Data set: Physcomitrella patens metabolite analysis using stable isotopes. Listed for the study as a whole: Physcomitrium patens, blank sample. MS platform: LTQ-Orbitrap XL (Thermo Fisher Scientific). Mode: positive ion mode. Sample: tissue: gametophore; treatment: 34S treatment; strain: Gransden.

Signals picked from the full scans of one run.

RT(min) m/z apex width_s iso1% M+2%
22.80 778.371 2.1e5 8 - -
22.83 349.149 8.4e5 9 16 -
22.83 547.286 2.2e5 7 27 -
22.86 682.328 3.8e5 9 32 -
22.86 577.266 3.3e5 22 43 -
22.86 759.329 2.0e5 9 43 -
22.86 776.355 1.6e5 9 44 -
22.86 693.334 1.4e5 7 - -
22.89 404.182 8.7e5 9 22 -
22.89 796.350 2.5e5 8 48 -
22.89 699.355 2.1e5 9 - -
22.89 424.218 1.3e5 8 - -
22.92 357.155 3.8e5 8 - -
22.92 431.131 3.2e5 10 19 -
22.92 468.208 3.0e5 10 17 -
22.92 447.095 2.7e5 10 - -
22.92 415.158 2.4e5 10 19 -
22.92 440.182 2.2e5 10 26 -
22.92 127.112 2.0e5 14 - -
22.92 453.208 1.4e5 8 - -
22.94 748.319 7.2e5 8 38 -
22.94 409.207 2.3e5 12 31 -
22.94 393.167 2.3e5 10 - -
22.97 377.144 2.4e5 8 - -
22.97 395.155 1.5e5 8 - -
23.00 722.303 9.2e5 8 32 -
23.00 667.261 6.2e5 11 35 -
23.00 361.655 1.3e5 7 - -
23.02 360.219 5.7e5 10 - -
23.02 360.237 5.3e5 10 12 -
23.02 360.213 3.3e5 11 - -
23.02 360.244 2.6e5 11 19 -
23.02 360.208 2.5e5 7 - -
23.02 395.134 1.9e5 8 - -
23.02 522.756 1.6e5 7 - -
23.02 360.199 1.5e5 8 - -
23.02 403.160 1.5e5 10 - -
23.02 450.187 1.4e5 8 24 -
23.02 360.275 1.4e5 8 - -
23.02 434.275 1.4e5 11 - -
